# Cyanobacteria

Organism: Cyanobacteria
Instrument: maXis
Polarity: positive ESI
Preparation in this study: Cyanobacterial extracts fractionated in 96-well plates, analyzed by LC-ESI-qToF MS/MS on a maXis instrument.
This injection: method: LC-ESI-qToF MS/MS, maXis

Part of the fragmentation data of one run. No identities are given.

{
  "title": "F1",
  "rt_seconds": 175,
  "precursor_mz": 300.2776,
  "data": [[300.278,10000],[140.144,661],[263.730,656],[221.118,336],[101.007,331],[204.079,331],[151.110,325],[220.939,319],[201.130,313],[169.125,308],[180.959,308],[268.060,308],[256.060,302],[163.102,296],[180.061,296],[192.061,296],[257.263,296],[139.110,291],[249.248,291],[286.107,291],[206.060,285],[257.942,285]]
}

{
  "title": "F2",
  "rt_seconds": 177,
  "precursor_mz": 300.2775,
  "data": [[300.277,10000],[140.142,1185],[220.106,873],[264.235,735],[217.961,709],[256.043,692],[257.050,649],[259.084,640],[298.127,640],[298.313,640],[267.190,536],[225.111,510],[213.038,484],[235.165,484],[281.136,484],[230.096,476],[256.069,476],[184.092,467],[222.121,467],[123.119,458],[216.972,458],[250.053,458]]
}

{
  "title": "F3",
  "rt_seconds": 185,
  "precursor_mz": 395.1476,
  "data": [[395.147,10000],[195.107,1180],[287.158,1053],[318.062,1021],[393.179,1021],[349.160,973],[166.069,941],[393.224,941],[345.048,925],[351.123,925],[318.119,909],[105.069,893],[331.197,893],[323.115,861],[188.106,845],[393.120,845],[95.089,829],[308.107,814],[267.119,798],[326.081,798],[225.082,781],[374.148,765]]
}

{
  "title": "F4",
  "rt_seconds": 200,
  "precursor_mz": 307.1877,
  "data": [[307.187,10000],[305.176,1133],[230.132,963],[291.163,793],[245.230,765],[113.066,737],[295.084,680],[163.074,652],[187.088,637],[250.957,637],[145.067,623],[170.972,609],[239.125,609],[249.110,567],[193.083,552],[289.138,552],[92.015,538],[161.092,538],[179.071,538],[305.212,538],[229.158,524],[289.178,524]]
}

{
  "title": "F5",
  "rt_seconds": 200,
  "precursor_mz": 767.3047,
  "data": [[262.889,10000],[515.101,1770],[164.923,1368],[142.937,1135],[264.886,868],[514.198,868],[372.042,818],[321.204,801],[481.168,801],[265.884,785],[166.916,751],[371.106,751],[223.071,734],[719.109,734],[249.157,718],[409.079,718],[730.296,718],[237.135,701],[244.872,701],[297.067,701],[447.246,701],[643.201,701]]
}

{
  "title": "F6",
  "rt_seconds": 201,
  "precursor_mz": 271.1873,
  "data": [[271.189,10000],[251.203,2157],[269.098,732],[119.089,652],[175.033,626],[156.137,612],[267.084,599],[247.229,586],[257.124,586],[196.079,573],[211.157,573],[216.181,559],[251.166,559],[252.209,559],[185.128,546],[197.081,546],[165.129,533],[167.104,533],[227.114,533],[135.116,519],[136.122,519],[229.077,519]]
}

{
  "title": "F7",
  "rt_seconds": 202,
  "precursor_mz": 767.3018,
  "data": [[262.889,10000],[142.937,2878],[164.922,2556],[264.886,1505],[515.096,960],[439.142,908],[345.108,856],[412.117,726],[705.316,701],[398.093,649],[135.084,635],[471.236,623],[231.082,610],[332.826,610],[319.196,597],[325.189,597],[230.127,584],[251.100,584],[279.234,584],[473.135,584],[159.797,571],[205.062,571]]
}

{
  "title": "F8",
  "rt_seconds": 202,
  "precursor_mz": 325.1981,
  "data": [[325.200,10000],[179.104,3235],[181.082,2534],[323.183,2372],[247.130,1858],[165.087,1565],[307.189,1203],[236.142,1168],[308.189,1063],[279.161,1052],[180.109,1005],[265.141,970],[153.059,923],[251.126,864],[285.277,841],[266.148,795],[323.148,724],[323.288,701],[88.867,689],[263.137,677],[224.134,666],[323.259,654]]
}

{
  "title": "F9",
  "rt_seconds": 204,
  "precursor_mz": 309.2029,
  "data": [[309.204,10000],[307.190,7026],[307.149,1356],[124.086,884],[245.093,778],[133.101,686],[159.113,686],[130.160,671],[274.769,671],[91.012,656],[235.086,625],[276.193,625],[291.162,625],[149.908,610],[285.081,610],[268.204,594],[229.119,579],[251.095,579],[231.130,564],[251.128,564],[263.156,564],[175.033,549]]
}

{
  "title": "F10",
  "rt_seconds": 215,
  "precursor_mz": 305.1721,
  "data": [[305.172,10000],[268.225,4358],[225.198,3772],[303.154,3442],[251.200,3406],[233.188,3369],[215.180,3296],[181.085,2490],[107.082,2417],[174.138,2087],[198.101,2087],[113.100,2051],[228.047,1941],[303.072,1941],[254.999,1904],[269.227,1904],[114.027,1868],[125.092,1868],[205.198,1868],[244.943,1868],[251.061,1831],[283.081,1831]]
}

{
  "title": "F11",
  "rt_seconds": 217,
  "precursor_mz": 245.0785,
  "data": [[245.079,10000],[203.106,1661],[201.958,531],[203.017,531],[204.976,531],[145.972,520],[187.022,520],[243.156,520],[101.003,508],[166.998,508],[162.980,497],[162.137,486],[197.050,486],[202.003,486],[134.942,475],[199.002,475],[221.048,463],[110.106,441],[123.117,429],[224.948,429],[127.881,418],[153.899,418]]
}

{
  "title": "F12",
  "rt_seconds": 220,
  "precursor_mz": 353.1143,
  "data": [[251.076,10000],[242.071,2688],[186.009,2583],[251.032,2125],[214.035,2104],[195.012,2000],[167.997,1958],[353.114,1854],[252.090,1479],[228.061,1438],[150.028,1229],[312.102,1146],[351.203,1104],[314.897,1083],[257.092,1042],[175.072,1000],[223.047,1000],[246.066,1000],[155.087,979],[185.954,979],[239.058,979],[250.264,979]]
}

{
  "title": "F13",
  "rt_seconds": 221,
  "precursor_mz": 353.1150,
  "data": [[251.076,10000],[195.014,7275],[353.114,5981],[204.017,2476],[186.004,2457],[149.025,2000],[214.038,1981],[260.080,1904],[209.028,1829],[177.004,1791],[252.087,1619],[242.068,1486],[167.996,1390],[333.228,1200],[351.171,1200],[228.055,1124],[242.211,1086],[287.158,1047],[219.038,972],[234.083,972],[264.093,952],[135.060,933]]
}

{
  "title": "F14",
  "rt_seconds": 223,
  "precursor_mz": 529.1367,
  "data": [[309.204,10000],[325.059,3625],[307.047,2527],[310.206,1804],[233.011,1203],[243.058,1100],[189.021,1057],[245.076,988],[269.032,928],[207.035,868],[251.024,721],[308.057,636],[234.019,593],[529.133,567],[306.176,524],[145.012,481],[216.878,481],[129.911,455],[155.069,447],[241.996,438],[168.001,430],[175.017,430]]
}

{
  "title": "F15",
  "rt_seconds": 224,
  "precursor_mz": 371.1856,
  "data": [[371.187,10000],[274.132,1064],[291.190,1007],[149.022,950],[330.838,820],[250.050,720],[186.014,705],[242.074,691],[341.207,691],[107.088,676],[150.027,676],[195.113,676],[119.892,662],[229.029,633],[232.051,633],[245.149,619],[295.026,619],[227.126,576],[237.132,561],[368.182,561],[157.098,547],[281.096,547]]
}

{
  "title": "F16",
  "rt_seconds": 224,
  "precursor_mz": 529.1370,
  "data": [[309.204,10000],[307.049,6758],[251.025,3218],[325.061,3125],[310.209,2979],[207.034,2683],[225.041,2217],[213.998,1108],[326.063,1028],[308.051,975],[233.009,921],[245.078,881],[307.187,801],[311.223,801],[189.029,788],[305.172,788],[258.127,761],[261.029,748],[265.035,734],[177.053,614],[246.083,614],[212.983,587]]
}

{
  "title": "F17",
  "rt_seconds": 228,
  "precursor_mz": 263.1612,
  "data": [[263.162,10000],[214.037,1631],[223.044,1581],[209.028,1331],[195.012,1104],[232.051,1029],[149.025,991],[200.018,953],[242.066,941],[184.032,916],[251.072,916],[229.152,891],[219.173,865],[237.060,865],[261.129,815],[178.946,790],[93.992,690],[135.081,665],[226.068,665],[123.119,652],[172.012,615],[223.139,615]]
}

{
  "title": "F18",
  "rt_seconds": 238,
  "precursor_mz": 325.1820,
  "data": [[245.080,10000],[277.216,5552],[325.179,2837],[246.081,1556],[239.129,896],[288.190,863],[209.119,819],[323.185,704],[247.086,588],[278.220,577],[265.139,550],[151.073,456],[249.145,352],[180.114,335],[275.099,335],[277.146,313],[101.006,291],[287.206,286],[168.055,280],[241.254,280],[306.983,280],[297.143,275]]
}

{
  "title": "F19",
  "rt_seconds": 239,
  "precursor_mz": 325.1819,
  "data": [[245.079,10000],[277.214,7134],[325.182,4365],[239.126,2469],[246.083,1360],[278.219,1123],[288.193,957],[209.115,715],[302.084,511],[279.224,504],[210.123,472],[165.129,434],[289.194,434],[282.212,428],[279.154,383],[297.143,383],[249.148,370],[188.159,364],[240.132,364],[234.285,332],[323.171,313],[247.101,306]]
}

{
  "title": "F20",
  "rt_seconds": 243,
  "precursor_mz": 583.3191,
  "data": [[325.181,10000],[326.181,3877],[277.214,2715],[278.215,886],[466.018,831],[320.972,789],[290.229,762],[369.230,706],[281.156,651],[394.095,651],[385.170,623],[347.148,596],[227.069,582],[245.087,582],[313.186,582],[287.000,568],[334.206,568],[495.205,568],[181.077,554],[207.107,554],[509.232,554],[581.358,554]]
}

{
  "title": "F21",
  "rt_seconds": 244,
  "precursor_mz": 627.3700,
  "data": [[325.180,10000],[277.214,3589],[326.181,1599],[278.209,900],[327.191,860],[273.204,726],[625.741,726],[320.908,685],[286.151,672],[290.215,645],[233.004,605],[615.650,605],[173.129,591],[515.056,591],[462.112,578],[462.155,578],[538.207,578],[194.150,565],[203.063,565],[345.163,565],[231.100,551],[217.083,538]]
}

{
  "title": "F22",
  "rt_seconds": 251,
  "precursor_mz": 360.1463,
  "data": [[324.170,10000],[326.169,2864],[360.146,1083],[358.207,950],[325.172,920],[288.194,861],[303.832,771],[221.078,742],[323.148,742],[282.180,712],[147.117,682],[311.196,682],[213.056,668],[326.786,668],[183.005,653],[259.197,623],[301.022,608],[351.116,608],[331.208,594],[235.129,579],[313.165,564],[236.174,549]]
}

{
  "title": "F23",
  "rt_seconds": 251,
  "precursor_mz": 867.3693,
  "data": [[453.168,10000],[454.172,4346],[455.165,1818],[778.245,1198],[788.349,1198],[771.944,1175],[760.365,1131],[577.839,1108],[577.351,1042],[521.754,1020],[560.697,1020],[107.968,998],[136.973,998],[271.112,998],[424.118,975],[115.011,931],[304.172,931],[354.162,909],[461.181,909],[567.333,909],[313.084,887],[321.247,887]]
}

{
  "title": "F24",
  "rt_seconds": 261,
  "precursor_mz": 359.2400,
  "data": [[359.241,10000],[323.159,1237],[324.167,1157],[281.173,1117],[207.096,1091],[245.083,1050],[322.152,1050],[279.099,798],[189.171,705],[223.970,705],[357.203,705],[175.080,652],[319.100,652],[145.108,638],[315.165,638],[140.959,625],[189.097,585],[277.195,572],[279.197,572],[340.054,572],[127.115,558],[150.060,558]]
}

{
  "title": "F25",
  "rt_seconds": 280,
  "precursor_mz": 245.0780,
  "data": [[245.078,10000],[135.053,1160],[166.995,1104],[243.136,1104],[140.138,967],[162.973,956],[229.075,807],[202.035,717],[212.080,682],[213.974,671],[155.968,660],[230.045,660],[203.104,648],[155.059,626],[209.154,614],[167.990,591],[217.002,591],[204.104,569],[211.756,569],[233.067,569],[131.056,558],[149.059,558]]
}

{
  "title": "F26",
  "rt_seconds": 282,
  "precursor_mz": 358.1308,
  "data": [[322.154,10000],[324.152,3096],[323.158,3040],[358.130,2673],[286.178,1886],[333.196,1538],[296.179,1080],[224.160,1062],[326.165,1044],[185.091,970],[109.104,934],[251.135,934],[245.174,916],[100.075,861],[136.089,861],[183.086,842],[267.144,842],[311.178,842],[356.112,842],[106.082,824],[137.064,824],[245.080,824]]
}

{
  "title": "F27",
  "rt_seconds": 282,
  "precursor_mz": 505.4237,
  "data": [[505.425,10000],[178.053,1873],[179.041,1514],[468.214,1176],[197.159,1036],[109.100,996],[293.249,996],[448.438,976],[237.186,936],[305.259,936],[191.141,897],[485.794,897],[124.124,876],[346.892,856],[174.020,817],[151.151,797],[198.057,797],[307.258,797],[145.093,777],[270.827,777],[177.132,757],[223.172,757]]
}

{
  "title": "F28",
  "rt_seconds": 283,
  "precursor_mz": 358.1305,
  "data": [[322.154,10000],[323.160,2634],[358.130,2380],[324.152,1904],[325.162,1040],[309.175,690],[322.200,632],[309.037,534],[356.191,534],[269.153,515],[249.135,496],[251.141,496],[105.024,476],[180.986,476],[167.137,467],[292.175,467],[145.108,447],[288.919,447],[301.083,447],[267.155,437],[309.201,437],[235.831,428]]
}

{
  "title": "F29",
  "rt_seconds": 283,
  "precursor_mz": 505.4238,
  "data": [[505.427,10000],[349.310,1481],[178.053,1276],[179.037,1071],[488.424,977],[196.063,913],[502.190,913],[121.103,882],[407.077,850],[470.428,834],[503.180,834],[471.655,819],[123.119,803],[151.151,803],[446.365,803],[149.132,787],[159.125,787],[293.199,756],[95.086,740],[268.044,724],[276.199,724],[293.249,724]]
}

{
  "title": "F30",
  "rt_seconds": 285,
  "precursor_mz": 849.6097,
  "data": [[579.392,10000],[327.191,2993],[309.171,2893],[580.398,2776],[315.188,1909],[309.334,1417],[283.065,1024],[513.183,1024],[532.744,1024],[581.385,1024],[811.602,1024],[311.171,886],[523.091,886],[310.174,866],[328.189,847],[561.388,847],[807.979,847],[313.165,827],[291.165,807],[281.123,787],[360.157,768],[680.296,768]]
}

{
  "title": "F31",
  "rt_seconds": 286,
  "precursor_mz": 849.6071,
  "data": [[579.392,10000],[309.175,9370],[327.185,4961],[580.399,4241],[291.161,3325],[328.188,3093],[310.176,2603],[581.398,2435],[345.192,1624],[292.194,1315],[315.189,1031],[561.383,992],[332.183,889],[292.168,837],[664.350,773],[562.376,683],[309.026,645],[582.394,619],[578.897,593],[253.093,567],[513.283,567],[327.398,554]]
}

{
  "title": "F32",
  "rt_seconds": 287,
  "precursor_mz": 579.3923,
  "data": [[309.172,10000],[327.183,6958],[291.164,6943],[579.394,6367],[561.380,3562],[310.177,1650],[292.166,1321],[307.189,1321],[562.391,1298],[328.187,1191],[543.372,861],[345.195,849],[292.103,778],[293.205,767],[329.188,684],[167.089,625],[293.170,554],[477.282,554],[331.175,543],[203.057,531],[261.740,531],[297.133,531]]
}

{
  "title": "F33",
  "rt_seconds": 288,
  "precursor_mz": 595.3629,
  "data": [[307.136,10000],[325.147,7480],[326.148,2781],[311.139,2688],[560.349,2444],[310.146,1636],[306.124,1598],[305.120,1448],[308.140,1448],[559.347,1372],[328.152,1354],[257.094,1334],[309.137,1316],[327.146,1296],[558.347,1260],[323.151,1241],[577.350,1128],[200.995,1015],[343.160,996],[184.984,959],[303.134,921],[284.094,902]]
}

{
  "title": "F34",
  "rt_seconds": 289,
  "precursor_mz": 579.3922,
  "data": [[309.172,10000],[291.164,6060],[327.181,6060],[579.392,5967],[561.381,4521],[562.383,1984],[310.175,1801],[328.191,1406],[358.135,1091],[292.168,815],[295.169,736],[322.164,736],[242.275,670],[393.227,670],[247.138,644],[577.303,618],[315.199,605],[307.205,578],[293.197,565],[327.297,552],[495.285,552],[274.149,539]]
}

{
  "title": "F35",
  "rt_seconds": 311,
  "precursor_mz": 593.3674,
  "data": [[309.203,10000],[325.167,5273],[343.181,3569],[310.210,2930],[307.158,2788],[507.305,2646],[121.063,1722],[590.330,1527],[341.137,1296],[591.337,1261],[508.310,1172],[448.216,1048],[361.189,995],[324.134,959],[292.202,906],[306.126,853],[290.137,835],[422.197,835],[407.748,800],[575.354,800],[147.114,764],[395.207,764]]
}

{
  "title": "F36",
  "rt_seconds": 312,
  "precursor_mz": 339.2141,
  "data": [[235.131,10000],[291.190,3044],[339.217,2030],[337.200,1390],[194.127,1260],[121.063,1147],[321.278,1071],[178.135,959],[93.072,940],[165.095,940],[173.079,902],[283.085,902],[236.138,883],[337.153,865],[107.951,846],[325.181,846],[254.123,827],[314.106,827],[300.086,808],[320.156,771],[251.090,752],[276.149,752]]
}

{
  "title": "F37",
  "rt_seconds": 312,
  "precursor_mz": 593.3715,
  "data": [[309.203,10000],[325.170,2549],[343.176,2263],[307.155,1709],[310.206,1458],[121.061,1011],[591.338,923],[326.171,872],[291.197,687],[575.353,662],[323.129,529],[194.127,441],[344.188,441],[492.313,400],[507.300,370],[508.302,364],[195.132,359],[574.333,339],[235.126,334],[229.053,328],[223.049,282],[590.335,272]]
}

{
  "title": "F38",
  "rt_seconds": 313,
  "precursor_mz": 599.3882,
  "data": [[313.176,10000],[309.203,3962],[310.208,3464],[314.178,2234],[311.204,1047],[331.180,724],[291.187,718],[329.159,584],[315.183,517],[311.149,420],[203.017,347],[597.345,335],[201.085,316],[263.091,304],[327.180,298],[335.207,286],[374.114,286],[141.087,274],[323.119,274],[176.106,268],[389.152,268],[561.378,262]]
}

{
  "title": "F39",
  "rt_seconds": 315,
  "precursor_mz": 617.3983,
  "data": [[331.185,10000],[329.149,3408],[332.185,2922],[331.132,2299],[313.176,2117],[348.283,2036],[245.110,1593],[325.168,1593],[529.285,1572],[291.196,1532],[257.115,1311],[330.152,1250],[132.022,1028],[183.140,988],[205.058,988],[295.097,988],[333.127,948],[187.063,927],[221.066,927],[327.185,927],[615.287,927],[201.093,907]]
}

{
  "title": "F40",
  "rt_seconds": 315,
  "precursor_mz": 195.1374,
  "data": [[172.093,10000],[163.089,5073],[154.082,4302],[181.098,2573],[142.063,2445],[140.086,1985],[95.081,1948],[167.099,1893],[193.111,1617],[155.084,1599],[167.038,1581],[137.129,1562],[126.052,1453],[110.060,1268],[176.114,1213],[133.060,1085],[171.033,1048],[179.146,1048],[132.075,1030],[173.097,1030],[151.073,992],[157.061,992]]
}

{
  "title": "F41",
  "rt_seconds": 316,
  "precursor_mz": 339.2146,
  "data": [[235.131,10000],[291.192,2200],[321.280,1552],[121.061,1356],[236.134,1284],[339.213,1130],[292.196,884],[241.141,781],[309.206,720],[249.148,658],[337.272,627],[149.142,545],[218.214,545],[109.104,524],[211.134,504],[107.082,493],[258.275,493],[122.066,483],[123.121,473],[194.125,462],[209.113,462],[259.091,462]]
}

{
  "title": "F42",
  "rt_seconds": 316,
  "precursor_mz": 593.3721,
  "data": [[309.205,10000],[235.131,2209],[310.208,1595],[325.169,1381],[307.158,777],[343.181,625],[341.141,500],[326.172,399],[591.335,387],[590.326,383],[323.130,375],[344.184,302],[121.061,293],[236.133,285],[291.191,277],[194.127,274],[507.298,269],[575.360,264],[308.155,243]]
}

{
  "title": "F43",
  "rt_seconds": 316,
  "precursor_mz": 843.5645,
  "data": [[575.363,10000],[313.176,5537],[325.170,3892],[576.365,3562],[307.159,2209],[343.179,1868],[581.382,1200],[326.173,945],[577.366,927],[308.162,509],[291.197,254],[578.386,251],[579.362,239]]
}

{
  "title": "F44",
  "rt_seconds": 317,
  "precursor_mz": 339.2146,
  "data": [[235.131,10000],[339.215,2710],[291.192,2352],[337.273,1616],[121.064,1360],[161.126,1037],[321.281,959],[109.100,903],[207.104,825],[235.203,814],[236.132,792],[320.260,724],[150.101,703],[193.155,669],[153.024,658],[231.166,635],[253.223,635],[241.155,613],[249.225,613],[319.256,591],[283.155,580],[147.122,524]]
}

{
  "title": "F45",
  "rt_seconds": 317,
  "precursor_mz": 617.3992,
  "data": [[331.186,10000],[332.190,2219],[313.174,1932],[257.111,992],[329.153,903],[216.111,897],[245.112,769],[347.172,706],[187.072,629],[231.097,591],[173.054,483],[309.205,439],[330.153,420],[331.134,420],[313.126,394],[258.117,356],[287.185,343],[291.191,343],[313.243,343],[174.062,318],[265.095,318],[348.020,318]]
}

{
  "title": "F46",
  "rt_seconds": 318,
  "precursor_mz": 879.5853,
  "data": [[593.374,10000],[325.169,9194],[343.181,7998],[307.158,6465],[594.379,4045],[507.299,2712],[313.177,2661],[326.172,2352],[575.362,2004],[308.162,1165],[595.379,1030],[576.366,977],[344.183,974],[597.347,827],[508.299,803],[327.207,563],[599.386,455],[329.160,419],[345.183,374],[327.173,351],[423.259,348],[291.181,323]]
}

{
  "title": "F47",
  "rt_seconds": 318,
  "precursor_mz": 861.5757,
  "data": [[575.362,10000],[576.363,4978],[313.176,4961],[325.170,3501],[343.179,2115],[307.159,1952],[581.382,1445],[577.362,1003],[344.183,840],[326.170,753],[593.379,703],[308.160,485],[579.358,442],[329.163,414],[291.198,398],[594.374,382],[492.324,371],[354.203,338],[599.401,333],[544.677,278],[597.339,278],[280.089,262]]
}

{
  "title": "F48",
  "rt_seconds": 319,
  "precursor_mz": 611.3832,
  "data": [[257.106,10000],[239.096,9136],[325.170,8013],[275.117,7104],[307.158,6919],[343.181,5547],[326.170,2423],[291.195,2227],[344.183,1783],[507.297,1732],[308.165,1681],[292.200,1422],[289.130,1403],[271.122,1350],[258.110,1206],[227.097,1185],[257.139,1113],[293.202,1103],[344.238,1052],[245.105,1041],[235.129,1021],[273.098,1000]]
}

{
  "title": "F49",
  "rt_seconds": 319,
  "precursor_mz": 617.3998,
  "data": [[331.186,10000],[332.189,1805],[313.174,1157],[257.113,751],[245.112,712],[333.190,589],[216.112,553],[159.040,378],[331.134,363],[309.203,324],[173.057,316],[261.099,298],[329.149,260],[132.016,237],[231.100,229],[215.104,221],[246.114,206],[187.070,201],[279.119,201]]
}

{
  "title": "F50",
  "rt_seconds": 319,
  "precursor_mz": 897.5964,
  "data": [[611.383,10000],[257.106,7144],[325.169,7026],[239.096,5186],[307.159,4490],[275.117,3645],[343.179,3425],[612.386,3171],[507.299,2844],[439.238,1748],[331.186,1565],[326.173,1387],[613.388,910],[258.110,895],[617.399,889],[308.163,802],[344.184,753],[227.096,657],[240.098,651],[508.302,632],[575.364,533],[245.109,422]]
}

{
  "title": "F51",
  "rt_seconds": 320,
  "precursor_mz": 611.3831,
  "data": [[257.107,10000],[325.169,8247],[275.118,8188],[239.097,7363],[343.178,6572],[307.158,4849],[326.172,3733],[308.165,2537],[439.235,2134],[344.182,2034],[258.107,1945],[211.065,1564],[240.100,1396],[276.116,1329],[331.180,1329],[343.222,1129],[211.095,1106],[245.104,1106],[253.112,1084],[209.083,1061],[229.072,1017],[269.104,972]]
}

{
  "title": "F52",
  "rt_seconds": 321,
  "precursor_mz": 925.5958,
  "data": [[639.381,10000],[313.176,4634],[640.384,4583],[331.186,2676],[257.112,2394],[922.015,2256],[353.168,1415],[611.382,1277],[641.388,1235],[314.177,928],[325.173,928],[245.110,917],[354.173,764],[923.024,620],[273.105,594],[258.114,579],[635.382,564],[612.380,538],[275.118,502],[637.353,492],[565.308,446],[312.171,400]]
}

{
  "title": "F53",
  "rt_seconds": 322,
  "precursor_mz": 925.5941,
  "data": [[639.380,10000],[331.187,3926],[640.384,3247],[313.177,3069],[922.010,3059],[353.169,2927],[257.112,2771],[611.388,2632],[923.018,1803],[245.111,1608],[641.384,1467],[325.168,1327],[343.182,1022],[239.096,898],[643.358,742],[332.186,734],[307.157,726],[275.122,687],[612.388,687],[246.122,663],[258.118,648],[211.066,624]]
}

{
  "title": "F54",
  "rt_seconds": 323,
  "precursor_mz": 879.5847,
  "data": [[325.168,10000],[593.372,7529],[343.178,7065],[307.158,6514],[313.173,5166],[594.377,3557],[507.298,2664],[575.362,2260],[308.165,1912],[326.172,1396],[344.179,1173],[599.391,1155],[597.342,925],[241.132,912],[395.222,838],[479.261,838],[423.251,751],[508.301,720],[327.196,701],[595.384,701],[576.369,695],[577.363,652]]
}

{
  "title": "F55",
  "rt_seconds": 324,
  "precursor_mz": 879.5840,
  "data": [[325.168,10000],[593.370,8247],[307.157,7480],[343.179,6689],[313.174,2869],[594.375,2502],[507.297,2401],[575.361,1907],[326.172,1479],[308.161,1383],[479.268,1316],[344.182,1063],[599.394,928],[576.368,833],[327.174,686],[259.135,647],[596.383,596],[595.375,579],[577.370,557],[508.307,529],[597.342,478],[309.149,472]]
}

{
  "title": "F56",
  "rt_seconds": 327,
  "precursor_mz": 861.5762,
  "data": [[575.362,10000],[313.178,3992],[576.365,2932],[343.180,2791],[325.170,2590],[307.159,1921],[577.365,1226],[326.173,986],[581.378,975],[344.186,911],[597.346,720],[593.371,495],[309.195,470],[579.361,455],[479.266,450],[599.397,405],[574.332,365],[448.317,355],[594.365,350],[291.182,340],[341.134,335],[578.365,315]]
}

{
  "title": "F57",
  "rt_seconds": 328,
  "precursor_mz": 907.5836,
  "data": [[313.176,10000],[331.187,8276],[621.371,7207],[332.190,3562],[618.405,2411],[617.392,1853],[357.157,1497],[217.082,1472],[343.181,1366],[229.083,1199],[622.379,1116],[291.194,1105],[257.114,998],[188.079,950],[603.381,867],[314.175,844],[619.364,784],[619.410,724],[333.192,713],[244.029,689],[344.182,689],[593.376,689]]
}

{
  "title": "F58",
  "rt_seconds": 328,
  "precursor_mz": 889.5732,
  "data": [[313.176,10000],[314.177,3330],[603.361,1581],[599.387,1562],[331.189,921],[604.365,751],[600.393,600],[315.182,550],[621.371,531],[605.367,431],[332.188,417],[601.396,417],[343.179,330],[227.198,289],[325.177,289],[575.375,279],[313.243,247],[273.125,238],[314.234,238],[188.080,234],[214.112,234],[291.188,229]]
}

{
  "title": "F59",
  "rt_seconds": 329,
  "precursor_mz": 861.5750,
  "data": [[575.362,10000],[576.366,3938],[325.167,3608],[313.176,2620],[343.181,1838],[307.159,1318],[573.324,890],[577.369,798],[593.362,611],[597.341,515],[581.377,493],[326.173,461],[327.203,461],[599.396,452],[308.159,447],[314.180,351],[463.289,333],[309.202,315],[598.355,315],[291.181,274],[594.375,265],[257.111,233]]
}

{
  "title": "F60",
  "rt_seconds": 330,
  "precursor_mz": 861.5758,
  "data": [[575.361,10000],[313.176,6724],[325.167,3804],[343.180,3723],[576.364,3723],[307.156,3357],[581.380,1249],[309.195,1203],[573.323,1146],[577.365,1122],[326.176,1065],[228.926,779],[327.199,756],[308.166,721],[579.345,710],[599.391,710],[575.463,676],[578.384,665],[480.281,641],[574.320,630],[594.372,630],[331.192,619]]
}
